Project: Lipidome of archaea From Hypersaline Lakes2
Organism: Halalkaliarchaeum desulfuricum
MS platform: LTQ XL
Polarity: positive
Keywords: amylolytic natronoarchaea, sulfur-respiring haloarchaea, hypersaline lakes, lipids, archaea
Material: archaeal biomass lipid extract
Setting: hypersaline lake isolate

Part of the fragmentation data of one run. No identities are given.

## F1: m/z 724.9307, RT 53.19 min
177.1202 <13>; 221.2413 <26>; 229.8123 <8>; 251.8163 <19>; 265.2740 <13>; 273.8673 <16>; 309.2714 <10>; 317.8777 <10>; 339.2887 <14>; 353.3501 <8>; 376.7551 <11>; 383.2885 <13>; 398.7628 <9>; 582.1541 <9>; 591.1665 <77>; 592.2349 <17>; 663.6620 <8>; 672.3292 <21>; 673.2382 <8>; 693.9733 <11>; 694.6819 <13>; 706.6962 <12>; 707.6300 <15>; 708.7164 <8>; 713.8810 <11>; 714.8376 <8>; 716.1091 <100>; 717.2010 <12>

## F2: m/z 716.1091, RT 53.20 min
177.1919 <7>; 229.7393 <6>; 251.7277 <17>; 295.8269 <8>; 326.3508 <6>; 332.8174 <6>; 353.4007 <7>; 355.1174 <15>; 376.9526 <13>; 420.8583 <6>; 441.8941 <6>; 442.7798 <9>; 471.3804 <6>; 476.5040 <9>; 484.6697 <6>; 515.8792 <8>; 560.3220 <10>; 591.1067 <100>; 591.8868 <9>; 596.9941 <7>; 601.9713 <12>; 620.3555 <15>; 627.9854 <20>; 641.3022 <5>; 671.9191 <16>; 691.3585 <10>; 694.0836 <9>; 705.8702 <6>

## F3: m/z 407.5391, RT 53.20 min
360.3622 <100>; 361.3422 <26>; 362.3955 <4>

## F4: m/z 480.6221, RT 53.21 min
221.2387 <6>; 235.1975 <3>; 243.2357 <7>; 265.3185 <3>; 267.2708 <4>; 273.9360 <5>; 291.3231 <3>; 305.8923 <5>; 335.3809 <3>; 341.8668 <8>; 364.0676 <6>; 366.4542 <3>; 380.8249 <4>; 385.8008 <3>; 400.1990 <39>; 439.4729 <3>; 445.5453 <5>; 459.3264 <3>; 460.2658 <4>; 461.3553 <6>; 462.1701 <7>; 463.3068 <9>; 464.3918 <3>; 467.5121 <4>; 469.4112 <100>; 470.9191 <3>; 472.5248 <15>; 474.8544 <9>

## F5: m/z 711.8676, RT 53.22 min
177.1978 <8>; 221.2816 <11>; 229.7913 <7>; 251.7946 <9>; 265.2314 <9>; 273.7612 <13>; 295.6860 <6>; 309.2249 <8>; 313.2969 <9>; 320.0000 <6>; 341.9092 <13>; 357.1734 <10>; 364.0037 <12>; 385.7039 <11>; 407.9038 <7>; 515.7809 <5>; 582.7209 <5>; 591.1398 <41>; 592.1789 <7>; 659.1205 <10>; 659.8961 <6>; 681.2621 <18>; 693.3409 <6>; 694.3920 <9>; 695.2490 <5>; 702.0882 <8>; 703.2089 <100>; 704.2945 <8>

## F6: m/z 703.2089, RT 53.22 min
199.1957 <14>; 230.0172 <31>; 238.2618 <17>; 243.2204 <14>; 265.3332 <31>; 273.7902 <21>; 282.3135 <23>; 295.7352 <16>; 309.2271 <22>; 313.3228 <27>; 319.9279 <37>; 326.3770 <18>; 341.8001 <83>; 342.4196 <22>; 353.3278 <15>; 363.8439 <44>; 385.7609 <31>; 430.3514 <15>; 547.1819 <22>; 559.9557 <15>; 568.7355 <19>; 582.6623 <28>; 591.0231 <100>; 658.8476 <26>; 659.7892 <35>; 681.2368 <81>; 683.6816 <19>; 684.5276 <15>

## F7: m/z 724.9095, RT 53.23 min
177.1771 <22>; 221.1738 <23>; 229.8115 <19>; 251.7823 <17>; 265.1718 <11>; 273.6964 <18>; 282.3396 <10>; 295.7368 <18>; 309.1459 <14>; 353.2244 <13>; 354.6620 <14>; 376.7733 <11>; 383.4175 <23>; 398.8960 <18>; 493.9190 <9>; 559.6121 <9>; 590.9122 <69>; 591.6332 <60>; 663.4346 <10>; 672.3499 <22>; 694.0212 <20>; 694.7540 <12>; 706.9069 <13>; 707.8160 <20>; 713.8508 <13>; 714.9290 <18>; 716.0699 <100>; 716.9243 <36>

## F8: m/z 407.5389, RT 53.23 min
361.4184 <100>; 362.2950 <15>; 388.3376 <2>; 389.3236 <7>; 390.2722 <3>; 391.4651 <8>; 396.4243 <2>; 399.8456 <5>

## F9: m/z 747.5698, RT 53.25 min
229.8682 <22>; 265.1827 <16>; 273.7752 <16>; 282.2735 <12>; 309.3340 <10>; 341.3981 <23>; 355.8752 <25>; 377.9375 <30>; 385.4113 <15>; 400.0027 <18>; 473.3196 <11>; 552.5276 <13>; 605.6000 <10>; 612.8937 <40>; 613.5783 <57>; 685.8240 <17>; 686.6379 <11>; 694.9163 <20>; 695.7482 <19>; 717.1948 <37>; 718.3392 <15>; 728.9422 <22>; 729.8843 <20>; 730.5599 <16>; 731.4207 <12>; 738.3906 <15>; 739.3328 <100>; 745.7545 <24>

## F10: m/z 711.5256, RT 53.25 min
177.1387 <14>; 207.8377 <6>; 221.1420 <12>; 251.8194 <15>; 265.2106 <12>; 282.2423 <6>; 295.8566 <11>; 309.2005 <8>; 313.2906 <14>; 319.9859 <8>; 326.3475 <8>; 341.7737 <14>; 353.1518 <9>; 357.3145 <16>; 363.8277 <10>; 385.9494 <21>; 407.8286 <11>; 471.8210 <7>; 568.7853 <8>; 584.0441 <9>; 590.9529 <41>; 591.6064 <30>; 659.2865 <24>; 681.2206 <20>; 693.6657 <10>; 695.2414 <8>; 703.1895 <100>; 704.3922 <8>

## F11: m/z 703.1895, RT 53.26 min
177.1999 <14>; 199.2361 <17>; 238.2206 <16>; 251.8751 <17>; 265.0834 <21>; 295.8719 <28>; 309.2090 <33>; 313.2545 <51>; 317.7130 <23>; 326.2580 <18>; 341.8829 <38>; 357.4299 <41>; 363.7415 <38>; 385.8842 <19>; 427.2073 <14>; 449.8042 <17>; 493.7941 <44>; 568.6430 <17>; 571.4385 <13>; 582.6083 <38>; 591.0578 <100>; 626.8756 <20>; 652.3773 <15>; 659.1050 <74>; 660.2342 <13>; 680.8781 <48>; 681.6805 <20>; 683.6420 <24>

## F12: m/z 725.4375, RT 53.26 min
177.0946 <11>; 221.2510 <9>; 229.7997 <9>; 251.8137 <11>; 265.2806 <8>; 273.8778 <10>; 309.2775 <8>; 317.8495 <5>; 339.3519 <7>; 340.3388 <5>; 354.7507 <6>; 355.7375 <5>; 376.9671 <5>; 383.2959 <7>; 398.8653 <9>; 421.0518 <5>; 582.0919 <5>; 591.1546 <49>; 592.2352 <7>; 618.7935 <4>; 672.2217 <10>; 694.0037 <9>; 694.7090 <10>; 695.7397 <5>; 707.7709 <11>; 714.7939 <12>; 716.1706 <100>; 717.2997 <13>

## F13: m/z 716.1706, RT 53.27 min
177.1511 <23>; 207.8166 <15>; 221.1497 <43>; 265.1897 <36>; 273.9851 <26>; 282.2328 <38>; 295.7120 <42>; 309.3525 <19>; 326.2329 <22>; 374.4263 <17>; 376.9243 <15>; 377.9074 <12>; 398.9905 <15>; 427.7029 <15>; 464.1433 <18>; 485.9975 <15>; 525.0408 <13>; 569.3171 <19>; 582.8244 <19>; 584.0131 <17>; 590.8504 <100>; 591.5797 <39>; 602.3814 <17>; 603.5586 <22>; 647.4325 <18>; 650.7106 <13>; 672.4579 <32>; 694.7283 <19>

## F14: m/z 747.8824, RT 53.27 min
177.1620 <15>; 229.7948 <20>; 265.1232 <13>; 273.8243 <16>; 309.2438 <13>; 317.8033 <14>; 333.8287 <11>; 341.3922 <13>; 353.3939 <11>; 356.0080 <25>; 378.0971 <20>; 385.3326 <17>; 400.0116 <23>; 421.9139 <13>; 597.7191 <11>; 612.9816 <47>; 613.7700 <31>; 685.9696 <12>; 694.8964 <15>; 695.8719 <13>; 717.1805 <20>; 723.4634 <13>; 729.7547 <16>; 730.5486 <12>; 731.3040 <12>; 738.9853 <100>; 739.7548 <44>; 745.7458 <23>

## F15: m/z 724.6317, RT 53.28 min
177.2254 <18>; 221.2332 <23>; 229.8850 <18>; 265.2038 <23>; 282.2625 <9>; 295.7730 <22>; 309.2805 <11>; 339.4172 <15>; 353.4124 <9>; 355.3513 <10>; 377.1009 <12>; 383.3175 <10>; 398.7202 <15>; 421.0230 <11>; 472.2448 <9>; 515.5336 <10>; 591.1497 <100>; 592.1492 <15>; 663.3638 <14>; 672.1613 <19>; 693.9307 <11>; 694.7836 <19>; 706.3452 <9>; 707.6860 <21>; 713.6719 <14>; 714.9956 <23>; 716.1072 <82>; 716.8691 <24>

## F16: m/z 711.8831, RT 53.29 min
177.1420 <8>; 207.7954 <5>; 221.1369 <10>; 229.7574 <7>; 251.7906 <16>; 265.2258 <10>; 273.8757 <10>; 309.2469 <7>; 313.2788 <9>; 319.7397 <6>; 341.9878 <17>; 353.2520 <6>; 357.3718 <11>; 363.7476 <10>; 364.3699 <5>; 386.0688 <13>; 407.9912 <8>; 568.7239 <6>; 590.9037 <23>; 591.6112 <23>; 659.2923 <19>; 680.9366 <5>; 681.7062 <7>; 693.7827 <7>; 694.6188 <10>; 702.0278 <6>; 703.2339 <100>; 704.3118 <6>

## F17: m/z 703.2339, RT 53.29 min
177.2153 <21>; 221.1503 <37>; 238.2218 <16>; 251.7833 <40>; 273.8171 <12>; 295.8820 <16>; 309.2354 <10>; 313.2394 <21>; 319.9510 <28>; 326.2652 <13>; 339.8245 <10>; 341.8620 <18>; 357.3439 <27>; 363.6830 <20>; 385.7218 <17>; 408.0857 <11>; 538.0206 <17>; 539.3074 <12>; 562.0239 <10>; 568.8832 <14>; 591.0995 <100>; 606.0339 <17>; 614.7413 <15>; 650.1566 <10>; 659.1420 <31>; 671.9828 <10>; 680.8356 <25>; 681.8655 <18>

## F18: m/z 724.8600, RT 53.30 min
177.1669 <17>; 221.2434 <18>; 229.7878 <16>; 265.2869 <17>; 295.7438 <12>; 309.3401 <10>; 317.6935 <8>; 339.3904 <11>; 353.1904 <9>; 355.0136 <11>; 376.8875 <17>; 383.3867 <10>; 427.2956 <8>; 591.1329 <78>; 592.1922 <13>; 650.2305 <8>; 663.5851 <12>; 672.1213 <12>; 673.1517 <8>; 693.9772 <13>; 694.7437 <17>; 706.7839 <8>; 707.8250 <15>; 713.4687 <11>; 714.2119 <11>; 715.1267 <21>; 716.2593 <100>; 722.5473 <10>

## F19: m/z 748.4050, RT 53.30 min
177.1624 <8>; 221.2329 <13>; 251.8902 <11>; 265.1888 <10>; 295.8089 <6>; 309.2729 <6>; 341.2313 <9>; 353.2041 <8>; 355.7800 <11>; 377.9586 <14>; 385.2691 <11>; 399.8831 <9>; 421.9376 <9>; 473.1459 <5>; 515.9836 <5>; 604.6111 <7>; 613.1367 <35>; 614.1311 <8>; 620.1829 <7>; 686.1981 <7>; 694.9995 <7>; 695.8704 <8>; 716.9621 <9>; 717.7471 <13>; 730.6559 <11>; 738.6284 <16>; 739.4035 <100>; 745.7836 <7>

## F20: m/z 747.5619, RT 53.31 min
177.1890 <27>; 221.1259 <38>; 251.7843 <31>; 265.1809 <24>; 282.3370 <14>; 309.3117 <18>; 317.7197 <16>; 326.3336 <18>; 341.2838 <27>; 353.1943 <14>; 355.9676 <38>; 378.0917 <41>; 385.2339 <36>; 399.6906 <23>; 421.9795 <18>; 443.6749 <14>; 559.9874 <14>; 605.0240 <15>; 613.1708 <100>; 614.0656 <20>; 695.2900 <42>; 696.3679 <16>; 717.3100 <32>; 728.7395 <19>; 729.7748 <16>; 730.7547 <20>; 739.1473 <86>; 740.2673 <15>

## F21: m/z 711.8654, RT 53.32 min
177.1878 <9>; 221.2530 <11>; 265.2513 <7>; 273.9106 <7>; 295.7233 <8>; 309.2809 <8>; 313.3334 <7>; 317.8704 <6>; 326.2652 <4>; 341.8165 <14>; 353.2944 <7>; 357.2201 <11>; 363.9955 <12>; 385.7590 <9>; 407.8628 <7>; 537.9349 <6>; 568.6866 <5>; 591.1613 <50>; 592.2411 <8>; 615.1790 <5>; 650.0718 <9>; 659.2735 <18>; 681.3248 <15>; 693.2608 <5>; 694.4336 <8>; 702.2552 <8>; 703.2099 <100>; 704.2177 <11>

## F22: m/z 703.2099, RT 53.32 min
221.1498 <20>; 229.8982 <20>; 265.1449 <24>; 273.9052 <28>; 282.2457 <19>; 313.3849 <20>; 319.7839 <57>; 342.0816 <37>; 355.3941 <16>; 357.4192 <16>; 363.7753 <28>; 385.3199 <16>; 397.2027 <26>; 441.5166 <17>; 480.9801 <19>; 493.9212 <25>; 503.4258 <14>; 515.9147 <14>; 524.6832 <19>; 537.8685 <28>; 568.7378 <19>; 569.5534 <35>; 583.9207 <15>; 590.9196 <100>; 591.5406 <44>; 650.3829 <18>; 659.0737 <41>; 681.1208 <25>

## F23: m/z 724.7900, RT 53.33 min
199.2220 <7>; 207.8333 <8>; 221.2049 <18>; 229.7465 <13>; 265.2969 <11>; 273.8148 <15>; 282.3320 <7>; 309.1855 <11>; 326.3412 <7>; 339.3997 <10>; 353.2675 <11>; 355.0399 <11>; 376.6635 <13>; 383.1465 <10>; 397.1404 <7>; 582.2963 <6>; 591.2443 <100>; 671.9927 <7>; 672.8353 <11>; 694.2224 <18>; 695.1127 <9>; 696.5463 <7>; 707.6309 <16>; 708.5869 <7>; 713.7659 <13>; 714.7820 <14>; 715.9532 <47>; 716.8273 <29>

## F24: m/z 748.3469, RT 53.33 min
221.2604 <9>; 229.8902 <7>; 265.1616 <10>; 273.7164 <10>; 282.3072 <6>; 309.2438 <8>; 341.4235 <9>; 355.7484 <8>; 378.0271 <14>; 385.3201 <7>; 399.9390 <8>; 422.0516 <6>; 515.8292 <7>; 596.7260 <5>; 605.1696 <5>; 612.9598 <26>; 613.7232 <16>; 641.9271 <6>; 695.3337 <16>; 696.4565 <7>; 717.0777 <10>; 717.8621 <7>; 728.8835 <6>; 730.2636 <10>; 731.0324 <5>; 739.2530 <100>; 740.3520 <11>; 745.6892 <8>

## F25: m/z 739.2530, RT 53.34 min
229.7826 <23>; 251.9662 <16>; 265.2966 <16>; 283.2564 <12>; 295.7445 <15>; 309.3571 <27>; 317.6837 <14>; 333.7032 <15>; 338.7677 <13>; 341.2734 <20>; 355.8530 <37>; 377.9565 <62>; 385.2419 <18>; 399.8693 <16>; 421.1074 <12>; 449.9742 <11>; 547.4953 <11>; 552.6375 <22>; 612.9768 <100>; 613.6375 <13>; 649.4518 <12>; 663.6085 <16>; 673.0022 <21>; 695.0894 <12>; 717.0807 <42>; 717.8587 <11>; 723.6077 <31>; 737.6473 <15>

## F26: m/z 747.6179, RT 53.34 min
177.1609 <30>; 221.2411 <36>; 229.8594 <30>; 265.2981 <28>; 273.8245 <27>; 282.3167 <14>; 295.7515 <18>; 309.3329 <24>; 326.1999 <14>; 341.2432 <25>; 353.3776 <14>; 355.9663 <34>; 378.0599 <37>; 385.2396 <34>; 400.1104 <25>; 421.7213 <19>; 473.2009 <12>; 516.0191 <15>; 612.9506 <60>; 613.6592 <72>; 694.9839 <21>; 695.8062 <24>; 717.1925 <38>; 730.4628 <26>; 731.2044 <15>; 739.0387 <100>; 739.7227 <40>; 745.8307 <16>

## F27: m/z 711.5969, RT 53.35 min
177.0726 <15>; 221.1597 <15>; 229.8059 <11>; 251.8073 <23>; 265.1533 <20>; 273.8253 <19>; 295.7057 <10>; 309.2059 <9>; 313.3711 <16>; 317.7937 <10>; 341.9640 <32>; 357.2229 <19>; 363.7621 <21>; 385.9004 <11>; 397.2422 <9>; 407.9485 <18>; 524.5628 <8>; 591.1740 <78>; 592.1006 <12>; 659.3086 <23>; 680.9517 <14>; 681.6495 <12>; 693.5181 <16>; 694.6285 <21>; 702.0446 <8>; 703.0345 <100>; 703.6534 <27>; 704.2952 <9>

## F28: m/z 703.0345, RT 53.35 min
177.1609 <11>; 221.1194 <24>; 265.2529 <13>; 273.8123 <31>; 319.7634 <30>; 341.8939 <15>; 363.7246 <26>; 383.8571 <8>; 384.9532 <11>; 407.7100 <25>; 429.9394 <19>; 449.9726 <12>; 459.5618 <10>; 471.8830 <22>; 493.9365 <8>; 524.4782 <28>; 568.8937 <39>; 569.6954 <9>; 591.0458 <100>; 591.8649 <21>; 608.5696 <9>; 637.1014 <9>; 659.1873 <32>; 679.5336 <20>; 681.0301 <27>; 693.0391 <9>; 694.6414 <8>; 696.6014 <8>

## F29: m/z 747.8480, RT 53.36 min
177.1899 <17>; 221.2126 <21>; 265.2732 <16>; 273.7944 <17>; 282.2617 <10>; 295.6975 <12>; 309.3547 <11>; 326.3196 <10>; 333.6948 <9>; 341.3084 <21>; 356.0174 <32>; 377.8364 <21>; 385.2994 <21>; 399.8312 <20>; 421.7463 <12>; 516.4747 <9>; 552.5622 <10>; 604.3129 <8>; 612.8976 <50>; 613.6760 <49>; 686.1555 <16>; 695.2409 <23>; 717.2225 <22>; 729.7042 <9>; 730.5350 <10>; 738.6033 <25>; 739.3824 <100>; 745.5548 <12>

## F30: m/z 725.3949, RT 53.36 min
177.1740 <14>; 221.2006 <17>; 251.8166 <13>; 265.1183 <11>; 295.7178 <14>; 309.2893 <9>; 339.2412 <9>; 340.3392 <7>; 353.2401 <8>; 354.7177 <9>; 368.3970 <7>; 376.9558 <10>; 378.1090 <7>; 383.4049 <13>; 398.9342 <9>; 590.8858 <47>; 591.6493 <35>; 663.2289 <8>; 672.6408 <9>; 694.2859 <16>; 696.4965 <7>; 705.8718 <7>; 706.9404 <12>; 707.8036 <16>; 708.8156 <9>; 715.2951 <28>; 716.2383 <100>; 717.0815 <15>

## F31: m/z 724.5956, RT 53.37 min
177.1616 <25>; 221.1468 <25>; 251.7178 <22>; 265.1181 <20>; 273.8817 <26>; 282.2643 <10>; 295.7664 <20>; 309.2941 <9>; 355.0155 <21>; 377.1311 <18>; 399.0400 <14>; 442.7450 <12>; 582.4445 <11>; 591.1030 <100>; 591.9865 <15>; 662.8948 <10>; 663.6891 <9>; 671.9727 <15>; 672.8368 <21>; 693.8782 <14>; 694.8561 <13>; 705.8185 <9>; 707.3110 <15>; 708.2544 <17>; 713.4843 <14>; 714.3437 <11>; 715.2592 <20>; 716.2682 <67>

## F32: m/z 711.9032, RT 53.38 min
221.1724 <12>; 229.8094 <8>; 251.8197 <12>; 265.2447 <9>; 282.2655 <6>; 295.6857 <11>; 309.2784 <7>; 319.9904 <8>; 326.2501 <6>; 341.7825 <12>; 353.2157 <7>; 357.2358 <11>; 363.9304 <15>; 385.7876 <10>; 493.7028 <6>; 515.9157 <7>; 582.2767 <6>; 591.1567 <56>; 592.1585 <11>; 659.1329 <16>; 681.2643 <13>; 682.1979 <6>; 692.9989 <6>; 694.0920 <13>; 695.2640 <7>; 701.1801 <7>; 703.0062 <100>; 703.7776 <44>

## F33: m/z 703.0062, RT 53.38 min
177.1764 <20>; 221.2234 <18>; 228.8440 <11>; 265.2482 <22>; 273.7767 <17>; 295.7988 <22>; 317.8148 <12>; 319.7612 <18>; 341.9158 <42>; 353.3025 <11>; 357.2501 <25>; 363.7653 <15>; 386.0143 <45>; 407.8363 <21>; 428.1741 <18>; 451.9998 <11>; 471.7631 <34>; 516.2927 <15>; 564.4180 <11>; 568.8262 <26>; 591.0245 <100>; 591.6801 <33>; 621.5950 <11>; 637.1524 <14>; 652.4319 <13>; 659.3852 <21>; 681.2952 <18>; 696.7744 <19>

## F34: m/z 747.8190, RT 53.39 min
177.1944 <17>; 221.1790 <30>; 265.1923 <19>; 273.9542 <22>; 309.3239 <18>; 341.2042 <25>; 356.0380 <48>; 377.9261 <36>; 385.3146 <25>; 397.2989 <11>; 400.0565 <31>; 552.5685 <13>; 559.6059 <11>; 604.3590 <13>; 605.1856 <13>; 613.1390 <85>; 614.2152 <11>; 640.4719 <11>; 673.3110 <12>; 695.2960 <45>; 696.5560 <18>; 717.3763 <34>; 730.3427 <18>; 731.3485 <15>; 738.2506 <17>; 739.0449 <100>; 739.7903 <53>; 745.8948 <13>

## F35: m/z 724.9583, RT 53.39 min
177.1367 <20>; 221.1263 <24>; 251.8358 <20>; 265.2335 <16>; 273.8060 <24>; 295.8240 <26>; 309.2935 <12>; 326.3069 <13>; 353.2604 <11>; 376.9966 <20>; 398.7549 <11>; 538.0701 <10>; 582.6605 <15>; 590.8770 <64>; 591.6470 <45>; 663.6387 <12>; 671.9771 <20>; 672.8068 <10>; 694.0122 <21>; 694.9251 <17>; 704.8502 <10>; 707.1475 <29>; 708.3513 <19>; 714.0545 <17>; 715.3978 <42>; 716.2906 <100>; 717.1566 <12>; 722.4991 <12>

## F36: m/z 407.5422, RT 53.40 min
360.3330 <100>; 361.3933 <24>

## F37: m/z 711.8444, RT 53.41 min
177.1150 <11>; 221.1028 <11>; 251.8165 <11>; 265.2245 <8>; 273.8822 <10>; 295.7817 <9>; 309.2587 <7>; 313.2877 <9>; 317.7368 <6>; 319.7616 <5>; 342.0014 <14>; 353.2485 <6>; 357.3753 <14>; 363.7812 <10>; 386.0408 <12>; 494.0583 <5>; 590.9050 <30>; 591.6430 <27>; 592.6926 <5>; 650.1207 <6>; 659.3534 <15>; 681.3117 <13>; 692.9318 <9>; 694.2668 <13>; 701.0482 <7>; 702.0029 <10>; 703.2262 <100>; 704.1910 <8>

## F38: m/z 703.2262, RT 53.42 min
177.1958 <28>; 221.1291 <31>; 243.2360 <14>; 251.7509 <51>; 265.2027 <17>; 273.7618 <43>; 295.9503 <40>; 313.1605 <13>; 317.8500 <19>; 319.8857 <19>; 326.2960 <15>; 341.8553 <81>; 357.2710 <20>; 364.1554 <18>; 385.8611 <24>; 407.9243 <16>; 471.5081 <17>; 473.7968 <13>; 525.2598 <20>; 547.0461 <22>; 548.8298 <13>; 568.7746 <20>; 577.4573 <23>; 591.0965 <100>; 591.9522 <13>; 659.0683 <33>; 681.1967 <29>; 682.1439 <15>

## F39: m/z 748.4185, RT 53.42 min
177.1379 <10>; 221.2268 <12>; 229.7807 <8>; 251.8427 <10>; 265.1126 <8>; 273.7219 <10>; 295.8016 <7>; 309.2399 <6>; 333.9413 <6>; 341.2763 <11>; 353.3294 <6>; 355.7800 <8>; 378.0237 <11>; 385.2751 <13>; 400.0358 <7>; 422.0109 <8>; 605.2946 <6>; 613.1934 <42>; 614.0809 <8>; 686.6810 <6>; 695.2586 <11>; 717.0986 <7>; 717.7036 <9>; 729.7178 <6>; 730.7014 <12>; 738.1732 <7>; 739.2412 <100>; 740.3107 <10>

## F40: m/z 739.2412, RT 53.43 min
265.1570 <16>; 273.7706 <23>; 295.7097 <29>; 309.2415 <14>; 341.2277 <11>; 353.3729 <14>; 355.8836 <17>; 378.0209 <17>; 385.3312 <18>; 397.2391 <10>; 399.9539 <17>; 443.8510 <14>; 510.1921 <23>; 547.2775 <13>; 552.6930 <16>; 562.4929 <10>; 564.3678 <13>; 596.7674 <16>; 605.0406 <10>; 613.0988 <100>; 642.8931 <12>; 673.0975 <28>; 685.8228 <14>; 695.0855 <21>; 696.0712 <14>; 717.0406 <27>; 723.3903 <45>; 728.8055 <10>

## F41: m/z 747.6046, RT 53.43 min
177.2062 <20>; 221.2247 <32>; 251.8225 <26>; 265.1861 <22>; 273.7300 <18>; 282.2189 <11>; 295.6766 <15>; 309.3145 <18>; 326.3186 <12>; 341.3152 <19>; 353.2988 <12>; 355.9159 <21>; 378.0415 <29>; 385.3925 <24>; 399.7419 <15>; 421.9067 <14>; 493.7991 <12>; 596.7526 <11>; 613.2357 <85>; 614.1379 <16>; 685.9315 <13>; 695.3517 <31>; 696.2511 <14>; 717.3583 <22>; 718.1095 <11>; 730.7480 <26>; 738.2583 <13>; 739.2319 <100>

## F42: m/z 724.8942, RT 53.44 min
177.1388 <20>; 199.1907 <11>; 221.2068 <23>; 229.7856 <26>; 251.8047 <23>; 265.1683 <14>; 309.3156 <20>; 317.6741 <12>; 326.2087 <14>; 339.3184 <19>; 340.3093 <13>; 353.3326 <16>; 376.7382 <20>; 383.2324 <15>; 515.7245 <12>; 591.1412 <100>; 592.1528 <14>; 662.9970 <11>; 672.7232 <13>; 694.2756 <20>; 695.2509 <17>; 706.3668 <17>; 707.3989 <29>; 708.4993 <23>; 713.9776 <24>; 715.1987 <31>; 716.0726 <83>; 716.7610 <44>

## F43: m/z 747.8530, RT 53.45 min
177.2258 <17>; 221.1917 <25>; 251.7899 <20>; 265.2258 <20>; 282.2063 <11>; 295.8081 <16>; 309.2932 <15>; 326.2043 <10>; 333.8416 <11>; 341.3417 <17>; 353.3627 <11>; 355.8063 <18>; 378.0616 <27>; 385.2676 <22>; 422.4206 <10>; 553.9239 <9>; 582.0731 <8>; 612.9574 <47>; 613.6011 <36>; 663.9873 <10>; 695.3375 <23>; 716.9371 <19>; 717.8502 <14>; 730.5241 <9>; 731.2562 <13>; 738.4662 <23>; 739.2603 <100>; 740.3610 <15>

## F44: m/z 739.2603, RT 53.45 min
177.1947 <9>; 221.1412 <16>; 243.2019 <22>; 251.7772 <10>; 265.2199 <8>; 273.8393 <16>; 326.3939 <19>; 339.6917 <8>; 353.1861 <11>; 355.8453 <31>; 371.3170 <7>; 378.4655 <12>; 385.4221 <10>; 397.4882 <14>; 399.7703 <19>; 485.3549 <8>; 492.9498 <10>; 515.5738 <8>; 552.2656 <8>; 561.7283 <13>; 613.1169 <100>; 621.1151 <8>; 673.0309 <12>; 684.8895 <8>; 695.5420 <15>; 696.2343 <8>; 717.4404 <21>; 723.6818 <65>

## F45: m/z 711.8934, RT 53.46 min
177.1469 <12>; 221.2760 <12>; 229.7664 <11>; 251.7693 <10>; 265.2397 <11>; 273.8304 <12>; 295.8190 <8>; 309.2993 <8>; 317.8907 <6>; 319.9658 <8>; 341.7619 <10>; 357.2560 <14>; 363.9553 <14>; 385.6859 <9>; 568.7585 <6>; 582.2321 <6>; 591.1802 <47>; 592.1877 <7>; 650.0476 <6>; 659.2983 <15>; 680.9716 <7>; 681.7059 <10>; 693.1374 <7>; 694.3220 <14>; 701.0019 <6>; 702.0752 <15>; 703.2112 <100>; 704.2227 <10>

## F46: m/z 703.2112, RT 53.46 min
176.9692 <44>; 221.2376 <35>; 251.7375 <33>; 265.1678 <35>; 272.9840 <20>; 273.8844 <55>; 309.2238 <43>; 313.3509 <27>; 326.3876 <29>; 341.9574 <84>; 344.3707 <20>; 357.3875 <39>; 363.8852 <48>; 385.8690 <48>; 397.1699 <23>; 427.9981 <18>; 524.4948 <20>; 539.8212 <19>; 568.3635 <18>; 568.9868 <23>; 577.4214 <23>; 590.8397 <100>; 591.5496 <35>; 658.2535 <17>; 659.0995 <65>; 660.0447 <27>; 681.1946 <92>; 692.8832 <52>

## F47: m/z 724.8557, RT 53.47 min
177.2039 <14>; 221.2023 <23>; 229.7752 <20>; 251.7873 <25>; 265.1957 <14>; 273.8563 <22>; 282.1428 <11>; 295.6767 <12>; 309.3272 <14>; 326.2886 <13>; 339.3497 <13>; 354.6531 <11>; 377.0244 <17>; 383.3290 <14>; 398.6812 <15>; 591.1434 <100>; 592.1571 <11>; 663.5582 <13>; 672.2520 <21>; 673.2430 <13>; 694.4841 <26>; 696.5626 <12>; 706.8459 <14>; 707.7141 <23>; 713.7772 <12>; 715.1513 <38>; 716.2236 <99>; 717.2227 <13>

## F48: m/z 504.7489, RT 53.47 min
229.8308 <5>; 243.2653 <6>; 265.3300 <5>; 277.1929 <15>; 291.2637 <10>; 306.0062 <6>; 320.6586 <6>; 350.1639 <6>; 355.9049 <12>; 377.7826 <6>; 384.3422 <24>; 385.3010 <8>; 399.8759 <6>; 404.7677 <5>; 409.2755 <64>; 414.9084 <57>; 424.3453 <6>; 434.0465 <6>; 485.3643 <7>; 486.4118 <5>; 487.3435 <9>; 489.4173 <5>; 492.8040 <26>; 493.4564 <100>; 494.6707 <8>; 497.0908 <14>; 498.7353 <24>; 502.3717 <56>

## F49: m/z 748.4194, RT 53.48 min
177.1059 <15>; 221.2001 <15>; 251.8217 <13>; 265.1399 <9>; 282.2986 <6>; 295.7849 <11>; 309.2469 <8>; 317.3896 <10>; 341.2885 <8>; 353.2188 <7>; 355.7955 <12>; 377.8900 <16>; 385.3189 <13>; 386.3300 <7>; 399.8091 <12>; 421.9540 <8>; 576.1932 <6>; 613.1972 <36>; 614.2126 <6>; 685.9399 <6>; 695.2111 <21>; 696.3911 <12>; 717.5225 <18>; 730.0538 <9>; 730.8747 <6>; 737.9124 <14>; 739.0618 <100>; 739.8231 <50>

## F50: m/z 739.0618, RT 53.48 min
177.2036 <20>; 207.9180 <11>; 221.2505 <34>; 251.8774 <18>; 265.3063 <10>; 273.7817 <13>; 282.1673 <10>; 295.9770 <21>; 309.1843 <16>; 317.7276 <10>; 334.3289 <9>; 341.2479 <17>; 353.3845 <15>; 355.7717 <19>; 377.8345 <39>; 385.3667 <20>; 399.8703 <14>; 471.8151 <12>; 520.4380 <10>; 547.4832 <9>; 569.1245 <9>; 596.7840 <11>; 613.1473 <100>; 629.8714 <10>; 695.0724 <31>; 717.0079 <17>; 717.8558 <24>; 723.6484 <17>

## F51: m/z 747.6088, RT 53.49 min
177.1576 <26>; 221.2292 <39>; 229.8309 <22>; 265.2300 <23>; 273.8279 <27>; 282.3206 <15>; 309.2679 <22>; 333.8469 <16>; 353.2787 <15>; 356.0300 <28>; 377.9841 <37>; 385.4174 <38>; 399.8140 <21>; 508.5412 <12>; 538.0750 <14>; 591.0594 <12>; 604.2629 <14>; 613.1948 <100>; 614.0463 <21>; 641.8755 <12>; 673.6840 <14>; 695.2844 <42>; 696.3621 <15>; 717.2922 <35>; 730.5762 <14>; 738.1319 <17>; 739.0425 <98>; 739.9534 <39>
